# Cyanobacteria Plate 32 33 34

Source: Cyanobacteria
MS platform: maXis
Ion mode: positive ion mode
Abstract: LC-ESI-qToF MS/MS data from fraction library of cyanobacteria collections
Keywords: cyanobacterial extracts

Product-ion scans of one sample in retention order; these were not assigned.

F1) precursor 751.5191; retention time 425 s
165.162,161;275.236,117;293.248,110;302.159,538;344.296,142;412.232,121;576.385,183;594.401,999;595.405,259;751.521,386

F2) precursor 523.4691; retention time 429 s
133.087,117;177.113,126;221.131,55;327.201,999;328.204,73;509.422,69

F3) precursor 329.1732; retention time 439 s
217.049,163;329.173,999

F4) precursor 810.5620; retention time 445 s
338.155,108;394.185,101;562.381,119;594.398,90;648.404,287;649.405,141;662.417,97;806.612,89;808.481,423;810.562,999

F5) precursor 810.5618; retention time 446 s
302.161,160;362.307,154;394.180,190;572.389,137;594.394,324;648.408,245;649.415,105;662.415,202;808.474,250;810.565,999

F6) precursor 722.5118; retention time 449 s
285.243,145;313.271,87;314.279,57;469.287,60;505.315,50;718.573,112;719.575,60;722.512,999

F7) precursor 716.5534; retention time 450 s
133.087,270;134.091,44;177.112,155;221.138,32;309.190,36;503.308,367;504.306,84;505.310,46;699.528,48;716.554,999

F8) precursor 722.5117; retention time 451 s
285.245,35;310.316,24;313.274,56;361.236,20;469.279,34;497.308,42;505.316,20;718.545,26;720.335,28;722.512,999

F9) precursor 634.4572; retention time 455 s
437.241,57;616.488,40;634.457,999

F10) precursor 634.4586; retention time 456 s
329.161,19;417.251,33;437.245,37;438.236,18;557.424,16;618.454,23;631.506,35;632.447,28;632.506,16;634.459,999

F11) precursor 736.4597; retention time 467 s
169.082,97;176.069,127;266.138,211;300.259,102;327.288,108;437.282,280;537.486,103;576.388,463;577.389,232;736.459,999

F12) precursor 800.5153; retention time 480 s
193.196,102;211.204,137;247.243,129;302.160,282;321.277,121;390.341,103;622.430,999;623.433,343;782.505,328;783.505,166

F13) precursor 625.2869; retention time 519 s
515.239,178;531.234,188;550.258,202;552.273,126;559.235,176;605.276,145;622.036,122;623.285,999;623.360,127;625.289,167

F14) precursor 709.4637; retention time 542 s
98.103,59;135.117,55;667.416,41;709.462,999

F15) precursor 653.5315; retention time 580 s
310.306,42;311.311,22;633.461,31;651.418,24;653.533,999

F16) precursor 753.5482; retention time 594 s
242.017,102;244.018,92;313.272,71;365.137,110;401.293,72;402.298,55;623.327,62;751.482,62;751.535,103;753.548,999

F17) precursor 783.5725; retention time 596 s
189.016,28;281.168,37;301.141,41;393.297,999;394.301,309;395.306,46;413.265,531;414.266,166;415.280,49;780.571,29

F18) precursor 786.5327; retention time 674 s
123.091,115;124.088,999;125.086,117;126.085,36;663.469,68;784.648,36

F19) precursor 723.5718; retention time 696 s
561.519,42;685.436,605;686.436,118;721.452,66;721.504,109;723.572,999

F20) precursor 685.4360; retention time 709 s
167.138,39;685.437,999

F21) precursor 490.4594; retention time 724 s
270.316,204;490.460,999

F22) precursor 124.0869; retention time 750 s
107.058,54;124.087,999
